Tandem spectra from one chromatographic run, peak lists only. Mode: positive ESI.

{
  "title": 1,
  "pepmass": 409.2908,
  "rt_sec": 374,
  "peaks": [[95.083, 7], [100.074, 8], [105.072, 11], [117.071, 8], [121.100, 7], [131.089, 6], [134.088, 5], [135.080, 5], [147.112, 8], [148.003, 19], [157.101, 5], [175.119, 6], [175.139, 7], [184.074, 17], [185.128, 8], [201.128, 6], [210.118, 6], [215.180, 6], [225.081, 9], [237.152, 6], [243.093, 6], [273.192, 6], [285.202, 5], [301.103, 5], [309.203, 6], [314.263, 6], [318.280, 5], [324.303, 6], [324.324, 7], [337.160, 5], [343.223, 11], [365.179, 5], [371.213, 6], [407.271, 8], [407.352, 5], [409.291, 100]]
}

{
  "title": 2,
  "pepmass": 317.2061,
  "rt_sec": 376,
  "peaks": [[106.066, 42], [111.085, 39], [128.058, 36], [131.087, 67], [133.078, 49], [133.098, 68], [135.064, 37], [143.086, 75], [145.089, 55], [147.072, 64], [147.123, 36], [149.130, 41], [163.120, 41], [167.089, 44], [173.086, 42], [173.137, 36], [175.132, 37], [188.051, 39], [201.130, 36], [201.156, 36], [203.144, 48], [213.162, 61], [231.183, 35], [245.220, 40], [317.208, 100]]
}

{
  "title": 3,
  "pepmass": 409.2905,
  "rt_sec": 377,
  "peaks": [[111.121, 5], [112.078, 4], [119.091, 4], [125.086, 4], [133.060, 4], [147.112, 4], [148.004, 25], [148.079, 6], [157.097, 7], [159.118, 5], [174.081, 4], [178.099, 4], [184.068, 10], [185.098, 4], [187.148, 6], [190.961, 6], [199.083, 4], [235.978, 4], [245.222, 4], [252.153, 4], [324.314, 6], [341.218, 4], [355.257, 4], [359.198, 4], [366.307, 5], [371.213, 4], [373.240, 4], [378.326, 4], [395.385, 6], [407.232, 4], [407.313, 4], [407.372, 4], [409.291, 100]]
}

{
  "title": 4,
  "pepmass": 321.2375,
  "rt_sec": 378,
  "peaks": [[95.089, 6], [106.080, 6], [107.078, 8], [117.071, 11], [119.088, 8], [122.107, 5], [129.072, 8], [131.083, 22], [132.087, 5], [134.066, 5], [136.992, 6], [147.120, 6], [149.099, 15], [150.135, 7], [151.110, 7], [155.090, 8], [157.085, 5], [166.999, 6], [173.128, 5], [177.163, 5], [183.110, 6], [184.071, 10], [187.143, 6], [197.131, 7], [205.125, 5], [210.931, 5], [218.191, 7], [264.235, 6], [275.141, 14], [283.919, 5], [319.221, 10], [319.274, 32], [319.310, 100], [321.239, 8]]
}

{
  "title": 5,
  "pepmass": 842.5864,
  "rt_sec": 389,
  "peaks": [[104.107, 39], [105.110, 3], [146.981, 8], [155.006, 2], [184.075, 16], [201.169, 2], [205.113, 3], [216.062, 3], [323.229, 2], [337.243, 4], [341.303, 5], [353.284, 2], [381.249, 3], [443.239, 3], [445.226, 3], [461.214, 2], [462.276, 3], [466.316, 4], [487.278, 86], [488.279, 17], [489.293, 7], [506.358, 3], [509.328, 2], [546.085, 2], [546.154, 3], [546.232, 5], [546.352, 100], [547.250, 4], [547.356, 29], [548.303, 6]]
}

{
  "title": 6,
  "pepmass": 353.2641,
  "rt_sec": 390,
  "peaks": [[95.046, 3], [97.069, 3], [105.072, 3], [109.108, 5], [131.079, 4], [135.117, 6], [143.086, 3], [145.102, 4], [147.115, 7], [154.118, 3], [157.093, 3], [159.087, 4], [159.110, 4], [163.146, 3], [177.089, 4], [184.073, 11], [184.113, 5], [185.137, 5], [199.148, 3], [201.132, 6], [201.162, 3], [209.114, 4], [231.174, 4], [243.202, 5], [261.215, 4], [264.248, 3], [264.269, 9], [301.179, 4], [302.164, 3], [308.938, 3], [309.153, 3], [324.243, 4], [337.339, 4], [351.247, 16], [351.322, 7], [353.265, 100]]
}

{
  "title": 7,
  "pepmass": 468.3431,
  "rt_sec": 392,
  "peaks": [[98.973, 17], [98.989, 25], [109.104, 36], [129.103, 51], [130.063, 21], [130.085, 89], [131.086, 17], [140.068, 24], [147.115, 84], [155.013, 43], [157.104, 18], [159.112, 31], [161.127, 25], [187.150, 20], [197.136, 32], [201.162, 17], [213.159, 31], [251.183, 19], [253.192, 33], [254.204, 20], [255.199, 18], [257.231, 16], [281.215, 46], [282.226, 17], [293.239, 20], [294.315, 96], [295.242, 19], [295.326, 26], [303.193, 18], [327.323, 23], [363.302, 100], [364.275, 19], [364.305, 17], [381.316, 74], [395.330, 19], [465.315, 17]]
}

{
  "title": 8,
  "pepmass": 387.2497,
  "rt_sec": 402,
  "peaks": [[95.085, 18], [107.090, 14], [108.014, 20], [109.101, 11], [119.088, 11], [121.098, 15], [126.021, 100], [131.085, 8], [133.095, 5], [135.048, 6], [135.114, 17], [145.099, 9], [147.059, 6], [147.116, 14], [160.119, 6], [163.136, 6], [177.053, 5], [187.148, 10], [199.099, 7], [201.165, 7], [203.180, 11], [210.157, 6], [213.066, 5], [228.970, 6], [241.205, 8], [244.956, 6], [288.216, 5], [315.150, 7], [348.857, 6], [351.294, 11], [369.169, 5], [369.297, 6], [385.192, 7], [385.290, 97], [387.251, 94]]
}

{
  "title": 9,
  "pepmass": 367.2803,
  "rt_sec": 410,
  "peaks": [[105.074, 5], [123.118, 4], [129.068, 3], [141.086, 3], [143.076, 3], [157.107, 6], [161.001, 3], [171.122, 3], [175.111, 4], [175.152, 5], [177.092, 3], [184.077, 6], [185.147, 3], [188.076, 5], [201.167, 3], [235.985, 3], [294.326, 3], [311.256, 5], [311.293, 29], [321.202, 4], [322.238, 3], [332.195, 3], [334.994, 3], [335.180, 3], [346.272, 3], [351.296, 3], [364.324, 10], [365.261, 76], [365.302, 31], [365.331, 31], [367.277, 100]]
}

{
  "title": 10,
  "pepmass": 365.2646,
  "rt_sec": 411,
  "peaks": [[102.928, 1], [117.076, 1], [121.049, 1], [126.064, 3], [139.072, 1], [141.070, 1], [143.077, 1], [171.122, 1], [175.133, 1], [184.066, 1], [191.144, 1], [205.114, 1], [215.084, 1], [215.183, 1], [253.138, 2], [271.121, 1], [281.159, 1], [292.269, 1], [295.235, 1], [311.180, 1], [329.155, 1], [336.332, 1], [346.268, 1], [363.231, 1], [363.295, 1], [365.264, 100]]
}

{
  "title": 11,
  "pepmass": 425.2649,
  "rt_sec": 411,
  "peaks": [[95.087, 3], [117.032, 3], [121.097, 3], [124.132, 3], [129.022, 2], [131.051, 4], [135.093, 3], [145.109, 4], [153.093, 3], [156.084, 3], [161.132, 3], [184.071, 6], [185.133, 3], [207.044, 3], [207.069, 3], [213.150, 3], [281.128, 11], [282.139, 3], [293.245, 4], [295.925, 3], [309.109, 3], [327.140, 6], [355.219, 3], [365.131, 4], [365.191, 20], [366.200, 4], [366.253, 3], [367.176, 3], [367.203, 3], [368.203, 4], [369.156, 4], [383.196, 4], [386.237, 3], [423.290, 5], [425.265, 100]]
}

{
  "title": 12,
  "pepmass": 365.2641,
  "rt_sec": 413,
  "peaks": [[95.089, 2], [105.066, 2], [117.071, 2], [120.080, 1], [121.103, 2], [126.058, 2], [129.074, 1], [131.086, 2], [133.105, 1], [139.070, 3], [140.075, 2], [143.084, 1], [146.082, 2], [163.114, 1], [168.976, 1], [173.097, 1], [184.071, 2], [186.131, 2], [201.042, 1], [201.162, 1], [203.180, 2], [207.938, 1], [215.017, 1], [253.088, 1], [264.270, 2], [294.319, 2], [302.146, 1], [331.138, 1], [331.218, 2], [336.334, 2], [337.307, 1], [337.346, 1], [343.196, 4], [363.251, 2], [363.334, 1], [365.265, 100]]
}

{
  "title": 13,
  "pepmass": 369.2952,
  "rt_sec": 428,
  "peaks": [[145.101, 2], [215.182, 3], [223.050, 5], [267.988, 2], [311.290, 3], [311.305, 4], [312.185, 2], [313.200, 6], [331.141, 2], [331.215, 13], [333.233, 4], [349.222, 3], [367.278, 100], [369.298, 36]]
}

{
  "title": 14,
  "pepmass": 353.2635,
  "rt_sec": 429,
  "peaks": [[95.085, 5], [100.122, 4], [105.068, 6], [107.087, 3], [121.095, 4], [123.115, 4], [124.996, 4], [131.001, 4], [146.982, 4], [149.013, 8], [167.024, 6], [171.018, 4], [173.085, 3], [184.064, 13], [195.132, 3], [211.152, 4], [263.165, 4], [264.259, 6], [268.282, 4], [313.199, 7], [331.209, 10], [332.209, 10], [353.263, 100]]
}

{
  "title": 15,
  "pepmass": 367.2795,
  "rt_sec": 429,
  "peaks": [[95.089, 2], [121.079, 1], [126.144, 1], [143.086, 1], [144.089, 1], [161.127, 1], [179.182, 1], [184.074, 1], [213.061, 1], [227.181, 1], [235.182, 1], [301.114, 1], [305.285, 1], [307.315, 1], [311.303, 1], [322.303, 1], [331.196, 1], [331.224, 1], [365.211, 4], [365.262, 26], [365.323, 1], [367.280, 100]]
}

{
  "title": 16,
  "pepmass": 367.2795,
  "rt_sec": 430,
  "peaks": [[105.072, 1], [119.086, 1], [125.088, 1], [130.068, 1], [131.082, 1], [135.115, 1], [139.078, 1], [157.098, 1], [187.145, 1], [191.046, 1], [197.027, 1], [199.114, 1], [199.140, 1], [207.143, 1], [225.122, 1], [226.173, 1], [227.261, 1], [279.145, 1], [307.202, 1], [313.215, 1], [331.203, 1], [338.214, 1], [365.091, 1], [365.176, 2], [365.262, 23], [365.337, 1], [367.278, 100]]
}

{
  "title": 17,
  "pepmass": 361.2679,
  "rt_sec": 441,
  "peaks": [[95.089, 39], [117.070, 64], [125.080, 45], [128.061, 51], [129.075, 55], [131.087, 93], [135.113, 38], [139.109, 41], [141.071, 78], [144.095, 56], [145.076, 70], [145.100, 100], [147.122, 50], [149.131, 37], [155.052, 41], [155.077, 44], [167.985, 37], [171.114, 44], [179.087, 44], [183.098, 40], [184.085, 48], [185.138, 63], [189.164, 58], [213.136, 45], [215.183, 67], [327.214, 47], [339.138, 46], [359.332, 38]]
}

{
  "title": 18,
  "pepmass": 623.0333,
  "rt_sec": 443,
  "peaks": [[125.992, 5], [167.999, 4], [269.938, 8], [274.931, 4], [287.942, 7], [289.941, 6], [290.007, 4], [290.926, 5], [309.954, 4], [329.957, 5], [331.952, 9], [333.942, 5], [349.965, 4], [351.955, 7], [352.949, 5], [353.962, 4], [373.970, 5], [391.977, 4], [393.922, 4], [393.971, 23], [394.971, 5], [395.967, 4], [411.956, 4], [413.976, 16], [415.968, 15], [455.986, 21], [457.986, 8], [475.999, 22], [476.990, 4], [477.987, 44], [478.987, 8], [540.002, 98], [540.997, 11], [558.021, 33], [559.029, 4], [623.033, 100]]
}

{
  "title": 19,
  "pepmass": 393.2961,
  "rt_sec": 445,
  "peaks": [[96.091, 20], [109.100, 16], [130.074, 17], [184.067, 17], [208.159, 17], [212.110, 15], [251.046, 100], [264.269, 31], [302.261, 17], [310.029, 15], [325.204, 15], [326.233, 15], [343.210, 16], [363.283, 15], [391.257, 28]]
}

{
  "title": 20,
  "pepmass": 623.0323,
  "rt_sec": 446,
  "peaks": [[204.974, 4], [245.934, 4], [268.924, 4], [269.932, 6], [271.936, 5], [274.935, 5], [287.948, 5], [289.944, 9], [290.926, 9], [309.939, 6], [329.951, 4], [331.955, 22], [333.948, 4], [349.961, 5], [351.961, 10], [352.947, 5], [353.957, 6], [393.965, 30], [395.969, 6], [413.978, 12], [414.963, 4], [415.971, 20], [416.957, 5], [455.988, 24], [457.995, 4], [475.993, 24], [477.897, 6], [477.988, 53], [478.995, 8], [539.865, 4], [540.004, 100], [541.005, 13], [558.018, 29], [559.024, 9], [602.030, 6], [623.030, 96]]
}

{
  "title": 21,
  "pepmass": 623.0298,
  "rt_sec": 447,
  "peaks": [[184.074, 5], [248.979, 5], [264.268, 5], [274.928, 6], [287.948, 9], [289.940, 6], [291.936, 6], [329.955, 5], [331.951, 12], [333.949, 4], [349.961, 5], [351.959, 14], [352.946, 5], [371.973, 5], [373.962, 6], [391.974, 5], [393.970, 25], [411.976, 5], [413.977, 18], [414.961, 6], [415.969, 9], [455.977, 17], [457.978, 6], [475.998, 20], [476.971, 4], [476.997, 4], [477.987, 45], [478.989, 9], [520.000, 5], [539.865, 6], [540.007, 90], [541.012, 12], [558.018, 34], [559.024, 4], [602.024, 5], [623.033, 100]]
}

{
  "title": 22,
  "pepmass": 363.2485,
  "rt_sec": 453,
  "peaks": [[95.081, 6], [105.073, 6], [112.073, 6], [139.073, 5], [201.146, 5], [264.274, 5], [284.256, 6], [300.174, 5], [345.295, 7], [360.361, 7], [361.213, 6], [361.258, 6], [361.354, 10], [363.251, 100]]
}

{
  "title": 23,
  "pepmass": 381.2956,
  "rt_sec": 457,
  "peaks": [[100.074, 2], [107.084, 3], [116.975, 3], [129.997, 5], [144.985, 2], [149.030, 3], [154.011, 2], [157.090, 2], [170.994, 4], [176.984, 3], [181.037, 3], [184.009, 3], [186.015, 3], [186.133, 2], [189.004, 3], [192.046, 3], [194.043, 2], [194.069, 2], [195.063, 2], [196.034, 2], [202.025, 2], [207.120, 3], [209.116, 4], [218.030, 2], [247.070, 2], [249.149, 5], [255.043, 2], [299.226, 2], [309.169, 2], [325.127, 4], [336.167, 3], [345.192, 4], [354.174, 3], [356.193, 5], [379.263, 8], [381.296, 100]]
}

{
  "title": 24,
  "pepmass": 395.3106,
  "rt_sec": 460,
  "peaks": [[129.091, 2], [132.074, 2], [132.102, 2], [145.097, 2], [153.111, 2], [168.097, 2], [183.154, 2], [185.125, 1], [261.219, 2], [327.228, 2], [339.199, 2], [353.264, 2], [364.233, 2], [393.291, 15], [395.309, 100]]
}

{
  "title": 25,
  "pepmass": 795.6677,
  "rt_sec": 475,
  "peaks": [[95.083, 4], [97.030, 4], [97.091, 4], [97.107, 4], [111.110, 4], [124.999, 5], [146.978, 5], [147.120, 4], [184.072, 100], [185.073, 6], [259.201, 5], [337.239, 4], [341.247, 7], [341.301, 8], [343.248, 5], [361.244, 5], [385.230, 12], [397.267, 5], [407.320, 4], [409.229, 4], [409.332, 51], [410.291, 5], [410.330, 23], [434.316, 5], [464.274, 5], [466.224, 4], [466.284, 10], [753.542, 4]]
}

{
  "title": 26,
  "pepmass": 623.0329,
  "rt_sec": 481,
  "peaks": [[184.070, 6], [185.952, 5], [269.940, 7], [274.930, 5], [287.941, 5], [289.938, 6], [291.935, 9], [309.955, 7], [329.239, 5], [329.949, 5], [331.950, 10], [333.948, 7], [349.963, 5], [351.957, 14], [352.948, 5], [353.950, 8], [393.964, 21], [395.963, 9], [413.913, 5], [413.970, 10], [415.965, 16], [455.988, 17], [457.990, 6], [475.992, 28], [476.995, 5], [477.920, 8], [477.985, 35], [478.985, 7], [540.007, 99], [541.004, 14], [557.943, 5], [558.010, 39], [620.472, 6], [621.405, 7], [621.447, 7], [623.037, 100]]
}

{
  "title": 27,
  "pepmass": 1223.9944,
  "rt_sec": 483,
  "peaks": [[423.321, 100], [424.324, 30], [425.329, 5], [441.331, 28], [442.335, 8], [464.347, 2], [823.657, 4], [824.659, 3]]
}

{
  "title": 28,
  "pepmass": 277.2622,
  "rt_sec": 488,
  "peaks": [[95.059, 87], [109.106, 28], [111.040, 21], [117.069, 20], [122.088, 23], [132.040, 21], [148.991, 22], [149.022, 100], [177.137, 23], [191.085, 25], [191.149, 21], [218.101, 35], [220.159, 23], [222.207, 20], [234.207, 33], [260.238, 19], [262.193, 21]]
}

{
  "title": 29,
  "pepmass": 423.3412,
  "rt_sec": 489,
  "peaks": [[142.058, 9], [159.114, 4], [161.130, 4], [188.162, 5], [281.144, 4], [285.179, 4], [355.256, 14], [363.369, 4], [365.281, 4], [421.323, 6], [423.341, 100]]
}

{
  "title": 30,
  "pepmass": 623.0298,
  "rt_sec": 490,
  "peaks": [[125.993, 5], [165.089, 7], [204.970, 8], [227.986, 4], [264.266, 5], [267.941, 5], [269.921, 5], [289.930, 6], [290.004, 6], [290.924, 8], [291.933, 6], [331.955, 13], [351.960, 9], [353.957, 5], [354.944, 6], [373.960, 5], [391.979, 5], [393.975, 33], [395.975, 7], [411.996, 5], [413.931, 6], [413.971, 15], [415.978, 22], [455.982, 24], [457.965, 8], [475.993, 23], [477.989, 40], [478.994, 8], [493.996, 4], [495.992, 5], [540.003, 97], [540.994, 13], [541.027, 10], [558.015, 29], [559.021, 5], [623.033, 100]]
}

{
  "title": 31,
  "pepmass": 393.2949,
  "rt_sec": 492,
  "peaks": [[121.104, 3], [148.977, 8], [149.022, 37], [150.027, 10], [167.020, 5], [184.048, 6], [184.076, 9], [227.033, 3], [236.239, 4], [264.270, 11], [281.133, 3], [281.174, 19], [351.276, 4], [391.258, 6], [391.287, 4], [393.292, 100]]
}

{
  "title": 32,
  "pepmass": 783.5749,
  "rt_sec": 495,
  "peaks": [[124.997, 2], [146.978, 5], [148.004, 4], [184.019, 2], [184.073, 100], [185.078, 5], [301.136, 4], [390.300, 2], [391.312, 2], [393.296, 37], [394.249, 2], [394.299, 12], [413.264, 26], [414.266, 8], [486.263, 5], [526.259, 3], [598.560, 3]]
}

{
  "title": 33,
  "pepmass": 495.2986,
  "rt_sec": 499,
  "peaks": [[124.999, 1], [158.152, 1], [158.996, 1], [162.991, 1], [163.076, 1], [166.056, 1], [184.074, 22], [184.886, 2], [185.069, 1], [189.076, 1], [190.178, 1], [453.286, 1], [478.324, 2], [492.356, 1], [493.338, 2], [493.378, 2], [495.297, 100]]
}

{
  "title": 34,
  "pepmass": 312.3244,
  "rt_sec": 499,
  "peaks": [[95.088, 2], [102.093, 2], [103.074, 2], [111.071, 1], [115.081, 1], [116.105, 2], [130.123, 2], [135.122, 2], [153.120, 1], [185.135, 1], [219.180, 1], [219.209, 1], [271.261, 31], [272.265, 8], [312.324, 100]]
}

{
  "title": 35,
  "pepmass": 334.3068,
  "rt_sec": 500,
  "peaks": [[97.104, 100], [109.107, 55], [124.084, 74], [184.077, 98], [236.084, 52], [241.053, 62], [296.195, 58], [303.305, 54], [332.316, 80]]
}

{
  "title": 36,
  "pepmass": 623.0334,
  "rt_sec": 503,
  "peaks": [[264.266, 4], [289.945, 6], [290.939, 5], [291.937, 4], [309.957, 4], [311.951, 5], [331.957, 13], [333.938, 4], [349.960, 7], [351.958, 13], [352.945, 4], [353.948, 5], [373.961, 7], [393.972, 18], [395.961, 5], [413.976, 15], [414.963, 4], [415.930, 6], [415.974, 13], [416.964, 6], [455.988, 17], [457.978, 5], [475.996, 27], [477.990, 40], [478.991, 6], [539.878, 5], [540.004, 97], [541.008, 11], [558.017, 39], [621.435, 5], [623.034, 100]]
}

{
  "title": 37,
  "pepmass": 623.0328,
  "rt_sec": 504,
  "peaks": [[125.992, 4], [289.943, 7], [291.940, 5], [331.952, 11], [351.959, 9], [353.958, 4], [373.963, 4], [393.969, 21], [413.977, 14], [415.971, 13], [455.987, 19], [457.984, 6], [475.992, 21], [477.988, 33], [478.982, 5], [540.007, 95], [541.010, 9], [558.016, 30], [559.022, 4], [623.030, 100]]
}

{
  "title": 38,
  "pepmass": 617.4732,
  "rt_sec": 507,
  "peaks": [[105.077, 4], [117.075, 5], [125.053, 4], [125.073, 4], [159.122, 4], [175.137, 3], [182.010, 3], [195.100, 5], [216.923, 5], [221.118, 5], [227.965, 4], [235.101, 6], [235.131, 24], [236.106, 4], [236.149, 4], [251.134, 4], [264.265, 12], [265.277, 6], [317.194, 10], [319.256, 9], [320.266, 3], [333.224, 4], [335.218, 82], [336.216, 14], [345.279, 4], [359.208, 5], [389.210, 4], [477.960, 3], [539.986, 6], [558.015, 6], [560.264, 4], [561.261, 3], [615.334, 4], [615.405, 15], [615.454, 22], [617.474, 100]]
}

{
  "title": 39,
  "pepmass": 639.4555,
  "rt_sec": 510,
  "peaks": [[121.104, 7], [129.072, 9], [157.103, 9], [158.961, 8], [175.031, 6], [213.131, 8], [217.078, 19], [223.133, 6], [236.238, 7], [243.088, 6], [250.253, 21], [251.254, 11], [252.270, 6], [260.126, 8], [264.267, 100], [265.246, 8], [265.272, 23], [268.259, 7], [282.265, 7], [283.162, 9], [283.262, 26], [284.270, 8], [301.139, 6], [311.291, 14], [321.240, 6], [341.210, 6], [343.192, 8], [357.199, 42], [358.202, 13], [359.219, 22], [360.234, 12], [363.252, 6], [383.208, 6], [618.649, 6], [637.440, 17], [639.447, 67]]
}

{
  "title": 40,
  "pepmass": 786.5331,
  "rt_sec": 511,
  "peaks": [[125.002, 3], [148.005, 10], [184.073, 100], [185.078, 8], [486.267, 17], [487.268, 4], [504.262, 2], [661.510, 3]]
}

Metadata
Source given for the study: animalia
Acquired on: maXis
Preparation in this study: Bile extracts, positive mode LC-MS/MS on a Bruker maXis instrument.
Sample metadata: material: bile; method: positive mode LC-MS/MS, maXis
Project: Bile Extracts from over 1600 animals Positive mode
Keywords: Bile Acids, Animals, Bile Salts
